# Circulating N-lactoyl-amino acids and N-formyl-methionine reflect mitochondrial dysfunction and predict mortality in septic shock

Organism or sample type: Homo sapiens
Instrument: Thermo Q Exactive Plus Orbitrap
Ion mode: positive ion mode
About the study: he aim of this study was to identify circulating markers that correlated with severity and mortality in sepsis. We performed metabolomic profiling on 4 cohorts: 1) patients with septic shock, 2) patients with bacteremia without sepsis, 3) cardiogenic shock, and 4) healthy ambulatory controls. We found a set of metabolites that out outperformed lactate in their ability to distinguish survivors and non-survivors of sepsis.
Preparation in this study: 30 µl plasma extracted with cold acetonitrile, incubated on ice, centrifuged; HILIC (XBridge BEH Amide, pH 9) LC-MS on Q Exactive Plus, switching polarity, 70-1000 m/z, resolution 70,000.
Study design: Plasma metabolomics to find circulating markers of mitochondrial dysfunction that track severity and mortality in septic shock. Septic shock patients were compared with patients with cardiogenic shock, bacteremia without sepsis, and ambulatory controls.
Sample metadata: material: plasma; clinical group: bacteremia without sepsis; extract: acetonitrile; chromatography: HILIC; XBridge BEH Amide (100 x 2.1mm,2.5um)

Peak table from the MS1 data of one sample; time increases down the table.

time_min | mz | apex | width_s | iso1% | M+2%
5.48 | 356.855 | 1.9e5 | 15 | - | -
5.48 | 308.849 | 1.9e5 | 10 | - | -
5.48 | 416.855 | 1.9e5 | 8 | - | -
5.48 | 432.851 | 1.9e5 | 13 | - | -
5.48 | 786.699 | 1.9e5 | 5 | - | -
5.48 | 612.809 | 1.8e5 | 7 | - | -
5.48 | 514.832 | 1.8e5 | 8 | - | -
5.48 | 670.758 | 1.8e5 | 7 | - | -
5.48 | 624.748 | 1.8e5 | 12 | - | -
5.48 | 617.771 | 1.7e5 | 5 | - | -
5.48 | 572.779 | 1.7e5 | 8 | - | -
5.48 | 79.990 | 1.7e5 | 13 | - | -
5.48 | 236.903 | 1.7e5 | 10 | - | -
5.48 | 902.649 | 1.7e5 | 8 | - | -
5.48 | 124.923 | 1.6e5 | 14 | - | -
5.48 | 670.715 | 1.5e5 | 14 | - | -
5.48 | 715.748 | 1.5e5 | 7 | - | -
5.48 | 686.726 | 1.5e5 | 9 | - | -
5.48 | 768.715 | 1.5e5 | 9 | - | -
5.48 | 510.741 | 1.5e5 | 14 | - | -
5.48 | 182.888 | 1.5e5 | 13 | - | -
5.48 | 315.879 | 1.5e5 | 6 | - | -
5.48 | 514.872 | 1.4e5 | 12 | - | -
5.48 | 454.832 | 1.4e5 | 12 | - | -
5.48 | 123.920 | 1.3e5 | 13 | - | -
5.48 | 222.900 | 1.3e5 | 13 | - | -
5.48 | 390.858 | 1.3e5 | 13 | - | -
5.48 | 722.725 | 1.2e5 | 8 | - | -
5.48 | 610.716 | 1.2e5 | 13 | - | -
5.48 | 121.916 | 1.2e5 | 12 | - | -
5.48 | 834.688 | 1.1e5 | 7 | - | -
5.48 | 310.847 | 1.0e5 | 5 | - | -
5.48 | 708.827 | 1.0e5 | 5 | - | -
5.48 | 276.908 | 9.8e4 | 7 | - | -
5.48 | 534.843 | 9.8e4 | 8 | - | -
5.48 | 355.012 | 9.1e4 | 9 | - | -
5.48 | 534.786 | 8.3e4 | 5 | - | -
5.48 | 552.809 | 7.6e4 | 6 | - | -
5.48 | 476.781 | 7.5e4 | 5 | - | -
5.50 | 862.714 | 7.4e5 | 7 | 30 | 65
5.50 | 77.927 | 4.6e5 | 7 | - | -
5.50 | 388.860 | 4.4e5 | 12 | - | -
5.50 | 84.911 | 4.1e5 | 15 | - | -
5.50 | 178.880 | 3.7e5 | 15 | - | -
5.50 | 121.923 | 3.3e5 | 13 | - | -
5.50 | 230.079 | 2.5e5 | 6 | - | -
5.50 | 109.917 | 2.5e5 | 13 | - | -
5.50 | 138.933 | 2.4e5 | 10 | - | -
5.50 | 716.747 | 2.2e5 | 7 | - | -
5.50 | 618.769 | 2.1e5 | 5 | - | -
5.50 | 98.926 | 1.9e5 | 16 | - | -
5.50 | 179.877 | 1.8e5 | 14 | - | -
5.50 | 185.939 | 1.8e5 | 5 | - | -
5.50 | 883.680 | 1.4e5 | 6 | - | -
5.50 | 83.222 | 1.3e5 | 9 | - | -
5.50 | 826.774 | 1.3e5 | 6 | - | -
5.50 | 588.751 | 1.2e5 | 5 | - | -
5.50 | 276.868 | 1.2e5 | 12 | - | -
5.50 | 534.805 | 1.2e5 | 13 | - | -
5.50 | 434.830 | 9.5e4 | 13 | - | -
5.50 | 614.808 | 6.5e4 | 7 | - | -
5.52 | 132.066 | 6.2e5 | 6 | - | -
5.52 | 94.926 | 2.1e5 | 8 | - | -
5.52 | 136.950 | 2.0e5 | 14 | - | -
5.52 | 86.909 | 1.8e5 | 14 | - | -
5.52 | 136.963 | 1.8e5 | 10 | - | -
5.52 | 176.862 | 1.2e5 | 12 | - | -
5.54 | 464.905 | 9.2e5 | 7 | - | -
5.54 | 224.943 | 8.7e5 | 6 | - | -
5.54 | 690.898 | 8.4e5 | 5 | - | -
5.54 | 557.874 | 8.0e5 | 6 | - | -
5.54 | 459.897 | 7.6e5 | 6 | - | -
5.54 | 592.921 | 5.8e5 | 6 | - | -
5.54 | 502.842 | 5.7e5 | 6 | - | -
5.54 | 655.851 | 5.7e5 | 7 | - | -
5.54 | 494.944 | 5.0e5 | 6 | - | -
5.54 | 687.888 | 4.9e5 | 5 | - | -
5.54 | 306.889 | 4.7e5 | 6 | - | -
5.54 | 324.918 | 4.6e5 | 6 | - | -
5.54 | 756.838 | 4.5e5 | 6 | - | -
5.54 | 319.910 | 4.4e5 | 6 | - | -
5.54 | 589.911 | 4.4e5 | 5 | - | -
5.54 | 491.934 | 4.1e5 | 5 | - | -
5.54 | 366.911 | 4.1e5 | 6 | - | -
5.54 | 594.920 | 3.9e5 | 5 | - | -
5.54 | 221.933 | 3.8e5 | 5 | - | -
5.54 | 692.898 | 3.8e5 | 5 | - | -
5.54 | 657.851 | 3.8e5 | 6 | - | -
5.54 | 698.796 | 3.6e5 | 6 | - | -
5.54 | 559.873 | 3.3e5 | 5 | - | -
5.54 | 368.926 | 3.2e5 | 7 | - | -
5.54 | 207.978 | 3.0e5 | 7 | - | -
5.54 | 796.774 | 2.8e5 | 6 | - | -
5.54 | 395.954 | 2.7e5 | 5 | - | -
5.54 | 461.895 | 2.6e5 | 6 | - | -
5.54 | 600.819 | 2.4e5 | 6 | - | -
5.54 | 138.933 | 2.3e5 | 6 | - | -
5.54 | 420.897 | 2.2e5 | 5 | - | -
5.54 | 136.952 | 2.2e5 | 10 | - | -
5.54 | 758.838 | 2.2e5 | 6 | - | -
5.54 | 854.814 | 2.1e5 | 5 | - | -
5.54 | 499.833 | 2.0e5 | 5 | - | -
5.54 | 390.947 | 1.8e5 | 5 | - | -
5.54 | 303.879 | 1.7e5 | 6 | - | -
5.54 | 700.795 | 1.7e5 | 6 | - | -
5.54 | 348.956 | 1.4e5 | 6 | - | -
5.54 | 753.828 | 1.4e5 | 5 | - | -
5.54 | 695.784 | 1.3e5 | 6 | - | -
5.54 | 140.942 | 1.3e5 | 13 | - | -
5.54 | 564.861 | 1.1e5 | 5 | - | -
5.54 | 308.887 | 1.1e5 | 6 | - | -
5.54 | 363.900 | 9.3e4 | 5 | - | -
5.54 | 365.916 | 8.7e4 | 5 | - | -
5.54 | 597.808 | 7.8e4 | 8 | - | -
5.54 | 528.770 | 6.9e4 | 13 | - | -
5.56 | 177.879 | 7.3e5 | 16 | - | -
5.56 | 136.933 | 7.1e5 | 13 | - | -
5.56 | 138.919 | 7.0e5 | 18 | - | -
5.56 | 176.869 | 5.2e5 | 15 | - | -
5.56 | 435.979 | 4.8e5 | 5 | - | -
5.56 | 631.932 | 3.9e5 | 5 | - | -
5.56 | 401.855 | 3.8e5 | 6 | - | -
5.56 | 398.965 | 3.5e5 | 6 | - | -
5.56 | 136.949 | 3.5e5 | 13 | - | -
5.56 | 406.864 | 3.4e5 | 6 | - | -
5.56 | 136.993 | 3.2e5 | 7 | - | -
5.56 | 336.872 | 3.2e5 | 13 | - | -
5.56 | 504.840 | 2.3e5 | 7 | - | -
5.56 | 518.874 | 2.1e5 | 6 | - | -
5.56 | 464.887 | 2.1e5 | 6 | - | -
5.56 | 226.941 | 2.1e5 | 5 | - | -
5.56 | 562.862 | 2.0e5 | 6 | - | -
5.56 | 504.821 | 1.9e5 | 5 | - | -
5.56 | 376.017 | 1.7e5 | 5 | - | -
5.56 | 526.772 | 1.5e5 | 13 | - | -
5.56 | 321.908 | 1.5e5 | 5 | - | -
5.56 | 362.855 | 1.5e5 | 6 | - | -
5.56 | 406.845 | 1.5e5 | 5 | - | -
5.56 | 662.817 | 1.3e5 | 6 | - | -
5.56 | 140.918 | 1.3e5 | 14 | - | -
5.56 | 176.953 | 9.0e4 | 9 | - | -
5.56 | 176.888 | 8.5e4 | 13 | - | -
5.56 | 176.797 | 7.5e4 | 9 | - | -
5.58 | 307.963 | 8.5e5 | 6 | - | -
5.58 | 245.944 | 8.1e5 | 7 | - | -
5.58 | 343.981 | 7.9e5 | 6 | - | -
5.58 | 377.013 | 7.0e5 | 5 | - | -
5.58 | 501.919 | 6.8e5 | 6 | - | -
5.58 | 308.984 | 5.9e5 | 5 | - | -
5.58 | 599.896 | 4.8e5 | 6 | - | -
5.58 | 213.005 | 4.4e5 | 5 | - | -
5.58 | 405.940 | 4.1e5 | 5 | - | -
5.58 | 171.030 | 4.1e5 | 5 | - | -
5.58 | 133.074 | 4.0e5 | 6 | - | -
5.58 | 155.041 | 2.6e5 | 6 | - | -
5.58 | 247.942 | 2.3e5 | 5 | - | -
5.58 | 208.986 | 2.3e5 | 5 | - | -
5.58 | 136.992 | 2.2e5 | 8 | - | -
5.58 | 343.921 | 2.2e5 | 5 | - | -
5.58 | 345.900 | 2.1e5 | 5 | - | -
5.58 | 94.933 | 2.0e5 | 14 | - | -
5.58 | 670.737 | 1.9e5 | 12 | - | -
5.58 | 154.020 | 1.8e5 | 5 | - | -
5.58 | 263.954 | 1.6e5 | 6 | - | -
5.58 | 279.051 | 1.4e5 | 5 | - | -
5.58 | 79.925 | 7.7e4 | 12 | - | -
5.62 | 405.078 | 7.1e5 | 4 | - | -
5.62 | 396.022 | 5.5e5 | 5 | - | -
5.62 | 203.139 | 1.8e5 | 6 | - | -
5.62 | 572.741 | 1.3e5 | 14 | - | -
5.62 | 632.760 | 1.3e5 | 14 | - | -
5.62 | 476.762 | 9.0e4 | 5 | - | -
5.63 | 208.118 | 9.0e5 | 6 | - | -
5.63 | 376.787 | 5.1e5 | 7 | - | -
5.63 | 178.951 | 4.4e5 | 6 | - | -
5.63 | 412.764 | 3.5e5 | 8 | - | -
5.63 | 474.764 | 3.0e5 | 7 | - | -
5.63 | 414.743 | 2.6e5 | 6 | - | -
5.63 | 210.122 | 2.4e5 | 5 | - | -
5.63 | 414.762 | 2.1e5 | 16 | - | -
5.63 | 476.743 | 2.0e5 | 6 | - | -
5.63 | 276.928 | 2.0e5 | 5 | - | -
5.63 | 278.829 | 1.9e5 | 18 | - | -
5.63 | 338.832 | 1.0e5 | 8 | - | -
5.63 | 72.081 | 9.1e4 | 8 | - | -
5.65 | 276.831 | 6.1e5 | 8 | - | -
5.65 | 316.785 | 3.3e5 | 7 | - | -
5.65 | 234.840 | 2.6e5 | 7 | - | -
5.65 | 197.975 | 2.6e5 | 5 | - | -
5.65 | 175.108 | 2.0e5 | 5 | - | -
5.65 | 576.699 | 1.9e5 | 5 | - | -
5.65 | 370.753 | 1.8e5 | 9 | - | -
5.65 | 118.061 | 1.7e5 | 5 | - | -
5.65 | 293.954 | 1.6e5 | 5 | - | -
5.65 | 378.785 | 1.5e5 | 7 | - | -
5.65 | 478.741 | 1.1e5 | 5 | - | -
5.65 | 578.697 | 9.3e4 | 5 | - | -
5.65 | 130.086 | 6.5e4 | 6 | - | -
5.67 | 172.166 | 9.2e5 | 5 | - | -
5.67 | 74.060 | 8.0e5 | 6 | - | -
5.67 | 102.091 | 7.5e5 | 7 | - | -
5.67 | 355.011 | 6.5e5 | 5 | - | -
5.67 | 103.039 | 5.4e5 | 5 | - | -
5.67 | 111.148 | 3.1e5 | 5 | - | -
5.67 | 84.044 | 1.9e5 | 5 | - | -
5.67 | 201.065 | 1.5e5 | 8 | - | -
5.67 | 81.045 | 1.3e5 | 6 | - | -
5.67 | 116.107 | 1.2e5 | 5 | - | -
5.67 | 91.054 | 8.6e4 | 5 | - | -
5.69 | 118.086 | 6.1e5 | 6 | - | -
5.69 | 144.102 | 2.4e5 | 6 | - | -
5.69 | 124.087 | 1.8e5 | 11 | - | -
5.71 | 274.910 | 6.0e5 | 5 | - | -
5.71 | 220.941 | 3.8e5 | 5 | - | -
5.73 | 348.100 | 8.2e5 | 3 | - | -
5.73 | 291.127 | 8.0e5 | 5 | - | -
5.73 | 718.948 | 7.5e5 | 6 | - | -
5.73 | 98.058 | 6.8e5 | 5 | - | -
5.73 | 122.964 | 6.3e5 | 6 | - | -
5.73 | 246.033 | 6.2e5 | 5 | - | -
5.73 | 357.156 | 6.0e5 | 5 | - | -
5.73 | 439.159 | 5.2e5 | 8 | - | -
5.73 | 339.038 | 4.7e5 | 5 | - | -
5.73 | 154.059 | 3.7e5 | 6 | - | -
5.73 | 192.074 | 3.6e5 | 8 | - | -
5.73 | 176.041 | 2.9e5 | 5 | - | -
5.75 | 391.980 | 8.1e5 | 6 | - | -
5.75 | 257.143 | 7.9e5 | 6 | - | -
5.75 | 328.035 | 7.6e5 | 6 | - | -
5.75 | 307.971 | 7.5e5 | 6 | - | -
5.75 | 636.945 | 7.2e5 | 6 | - | -
5.75 | 694.987 | 7.1e5 | 10 | - | -
5.75 | 241.998 | 6.7e5 | 6 | - | -
5.75 | 78.046 | 6.6e5 | 8 | - | -
5.75 | 202.006 | 6.4e5 | 6 | - | -
5.75 | 546.955 | 6.0e5 | 5 | - | -
5.75 | 430.104 | 6.0e5 | 5 | - | -
5.75 | 75.444 | 5.5e5 | 5 | - | -
5.75 | 134.019 | 5.2e5 | 6 | - | -
5.75 | 616.977 | 5.0e5 | 5 | - | -
5.75 | 575.976 | 5.0e5 | 14 | - | -
5.75 | 534.975 | 4.7e5 | 8 | - | -
5.75 | 776.990 | 4.6e5 | 9 | - | -
5.75 | 657.979 | 4.1e5 | 8 | - | -
5.75 | 301.990 | 4.0e5 | 5 | - | -
5.75 | 710.961 | 3.8e5 | 9 | - | -
5.75 | 628.958 | 3.7e5 | 9 | - | -
5.75 | 698.981 | 3.4e5 | 8 | - | -
5.75 | 792.964 | 3.4e5 | 8 | - | -
5.75 | 858.992 | 3.0e5 | 8 | - | -
5.75 | 128.946 | 2.8e5 | 36 | - | -
5.75 | 298.025 | 2.4e5 | 7 | - | -
5.75 | 640.938 | 2.0e5 | 9 | - | -
5.75 | 574.044 | 1.5e5 | 5 | - | -
5.77 | 366.012 | 7.9e5 | 6 | - | -
5.77 | 696.030 | 7.8e5 | 6 | - | -
5.77 | 448.015 | 7.8e5 | 6 | - | -
5.77 | 530.018 | 7.5e5 | 6 | - | -
5.77 | 555.986 | 6.8e5 | 6 | - | -
5.77 | 473.983 | 6.7e5 | 6 | - | -
5.77 | 637.988 | 5.7e5 | 5 | - | -
5.77 | 186.983 | 5.5e5 | 8 | - | -
5.77 | 612.020 | 4.9e5 | 6 | - | -
5.77 | 244.954 | 4.3e5 | 33 | - | -
5.77 | 389.973 | 4.2e5 | 6 | - | -
5.77 | 576.498 | 4.1e5 | 6 | - | -
5.77 | 719.990 | 3.3e5 | 5 | - | -
5.77 | 255.986 | 3.2e5 | 33 | - | -
5.77 | 553.979 | 3.2e5 | 8 | - | -
5.77 | 763.943 | 2.9e5 | 8 | - | -
5.77 | 471.976 | 2.8e5 | 5 | - | -
5.77 | 76.039 | 2.8e5 | 6 | - | -
5.77 | 121.006 | 2.7e5 | 5 | - | -
5.77 | 80.948 | 2.1e5 | 29 | - | -
5.79 | 896.001 | 9.2e5 | 10 | 56 | -
5.79 | 350.984 | 6.6e5 | 33 | - | -
5.79 | 104.980 | 6.4e5 | 16 | - | -
5.79 | 268.949 | 5.4e5 | 20 | - | -
5.79 | 989.984 | 5.3e5 | 6 | - | -
5.79 | 514.967 | 4.7e5 | 16 | - | -
5.79 | 301.035 | 4.3e5 | 7 | - | -
5.79 | 860.036 | 4.3e5 | 6 | - | -
5.79 | 105.004 | 3.9e5 | 7 | - | -
5.79 | 694.024 | 3.7e5 | 6 | - | -
5.79 | 761.518 | 3.5e5 | 15 | - | -
5.79 | 588.479 | 3.4e5 | 7 | - | -
5.79 | 629.480 | 3.2e5 | 6 | - | -
5.79 | 874.968 | 3.1e5 | 7 | - | -
5.79 | 739.981 | 3.1e5 | 15 | - | -
5.79 | 186.966 | 2.9e5 | 23 | - | -
5.79 | 87.218 | 2.9e5 | 6 | - | -
5.79 | 105.042 | 2.4e5 | 9 | - | -
5.79 | 269.987 | 2.4e5 | 10 | - | -
5.79 | 833.965 | 2.4e5 | 6 | - | -
5.79 | 436.012 | 2.3e5 | 32 | - | -
5.79 | 518.014 | 2.2e5 | 31 | - | -
5.79 | 299.010 | 1.4e5 | 9 | - | -
5.81 | 802.019 | 7.7e5 | 13 | - | -
5.81 | 937.003 | 6.0e5 | 13 | 70 | -
5.81 | 432.980 | 5.4e5 | 11 | - | -
5.81 | 547.477 | 4.4e5 | 5 | - | -
5.81 | 751.962 | 4.0e5 | 10 | - | -
5.81 | 498.970 | 3.6e5 | 8 | - | -
5.81 | 747.000 | 2.1e5 | 15 | - | -
5.83 | 773.499 | 8.7e5 | 11 | - | -
5.83 | 785.479 | 7.5e5 | 17 | - | -
5.83 | 884.022 | 5.3e5 | 7 | - | -
5.83 | 84.556 | 4.9e5 | 15 | - | -
5.83 | 527.991 | 4.8e5 | 21 | - | -
5.83 | 582.994 | 4.7e5 | 18 | - | -
5.83 | 744.978 | 3.3e5 | 16 | - | -
5.83 | 756.959 | 3.2e5 | 13 | - | -
5.83 | 978.505 | 3.2e5 | 9 | - | -
5.83 | 638.513 | 2.6e5 | 13 | - | -
5.83 | 186.979 | 2.3e5 | 30 | - | -
5.85 | 350.979 | 9.2e5 | 33 | - | -
5.85 | 720.015 | 9.1e5 | 13 | - | -
5.85 | 336.986 | 8.9e5 | 34 | - | -
5.85 | 638.011 | 8.1e5 | 9 | - | -
5.85 | 763.021 | 7.7e5 | 9 | - | -
5.85 | 432.973 | 6.9e5 | 18 | - | -
5.85 | 855.501 | 5.0e5 | 15 | 63 | -
5.85 | 949.484 | 4.8e5 | 13 | - | -
5.85 | 927.026 | 3.5e5 | 10 | - | -
5.85 | 966.022 | 3.4e5 | 8 | 59 | -
5.85 | 351.030 | 3.2e5 | 14 | - | -
5.85 | 679.515 | 2.9e5 | 10 | - | -
5.85 | 93.667 | 2.8e5 | 11 | - | -
5.85 | 990.485 | 2.6e5 | 9 | - | -
5.85 | 973.948 | 2.4e5 | 13 | - | -
5.85 | 102.778 | 1.6e5 | 7 | - | -
5.87 | 87.977 | 7.5e5 | 37 | - | -
5.87 | 105.028 | 5.9e5 | 13 | - | -
5.87 | 267.110 | 4.5e5 | 6 | - | -
5.87 | 78.107 | 4.5e5 | 10 | - | -
5.87 | 843.520 | 4.5e5 | 11 | - | -
5.87 | 104.956 | 4.2e5 | 13 | - | -
5.87 | 268.971 | 3.8e5 | 18 | - | -
5.87 | 333.139 | 3.2e5 | 7 | - | -
5.87 | 87.749 | 1.9e5 | 32 | - | -
5.87 | 143.154 | 1.8e5 | 5 | - | -
5.89 | 228.022 | 8.0e5 | 34 | - | -
5.89 | 826.481 | 7.3e5 | 14 | - | -
5.89 | 128.948 | 6.9e5 | 14 | - | -
5.89 | 269.144 | 5.3e5 | 9 | - | -
5.89 | 867.481 | 4.2e5 | 16 | - | -
5.89 | 187.080 | 2.9e5 | 10 | - | -
5.89 | 474.000 | 2.5e5 | 30 | - | -
5.89 | 816.021 | 1.9e5 | 6 | - | -
5.89 | 75.556 | 1.6e5 | 8 | - | -
5.90 | 707.019 | 7.0e5 | 6 | - | -
5.90 | 207.014 | 6.5e5 | 6 | - | -
5.90 | 847.064 | 5.6e5 | 6 | - | -
5.90 | 581.992 | 5.6e5 | 7 | - | -
5.90 | 789.022 | 5.5e5 | 6 | - | -
5.90 | 540.991 | 4.8e5 | 8 | - | -
5.90 | 978.004 | 4.8e5 | 11 | - | -
5.90 | 745.998 | 4.2e5 | 7 | - | -
5.90 | 929.066 | 4.0e5 | 6 | - | -
5.90 | 871.026 | 4.0e5 | 5 | - | -
5.90 | 693.016 | 3.3e5 | 6 | - | -
5.90 | 104.975 | 1.5e5 | 13 | - | -
5.90 | 149.023 | 1.2e5 | 9 | - | -
5.92 | 461.010 | 9.1e5 | 7 | - | -
5.92 | 625.016 | 8.8e5 | 7 | - | -
5.92 | 570.012 | 7.7e5 | 7 | - | -
5.92 | 75.444 | 7.3e5 | 5 | - | -
5.92 | 500.991 | 6.3e5 | 33 | - | -
5.92 | 663.996 | 6.3e5 | 6 | 59 | -
5.92 | 529.010 | 6.1e5 | 6 | - | -
5.92 | 652.015 | 5.7e5 | 6 | - | -
5.92 | 104.986 | 5.4e5 | 16 | - | -
5.92 | 441.094 | 5.4e5 | 5 | - | -
5.92 | 459.030 | 5.0e5 | 5 | - | -
5.92 | 622.995 | 4.2e5 | 6 | - | -
5.92 | 634.975 | 4.0e5 | 6 | - | -
5.92 | 523.097 | 3.8e5 | 5 | - | -
5.92 | 269.026 | 3.6e5 | 17 | - | -
5.92 | 371.020 | 3.0e5 | 5 | - | -
5.92 | 541.034 | 2.9e5 | 5 | - | -
5.92 | 920.965 | 2.4e5 | 18 | - | -
5.92 | 566.974 | 2.2e5 | 7 | - | -
5.92 | 511.971 | 2.2e5 | 6 | - | -
5.92 | 519.980 | 2.2e5 | 9 | - | -
5.92 | 879.964 | 2.0e5 | 16 | - | -
5.92 | 688.958 | 1.7e5 | 22 | - | -
5.92 | 96.329 | 1.7e5 | 28 | - | -
5.94 | 268.975 | 6.5e5 | 33 | - | -
5.94 | 364.046 | 4.5e5 | 8 | - | -
5.94 | 78.107 | 4.0e5 | 6 | - | -
5.94 | 552.972 | 3.4e5 | 7 | - | -
5.94 | 554.999 | 2.6e5 | 16 | - | -
5.94 | 745.623 | 2.3e5 | 33 | - | -
5.94 | 269.035 | 2.1e5 | 8 | - | -
5.96 | 282.043 | 5.7e5 | 10 | - | -
5.96 | 522.430 | 3.2e5 | 9 | - | -
5.96 | 136.022 | 1.4e5 | 15 | - | -
5.98 | 399.033 | 8.2e5 | 7 | - | -
5.98 | 481.035 | 8.0e5 | 8 | - | -
5.98 | 563.038 | 7.7e5 | 6 | - | -
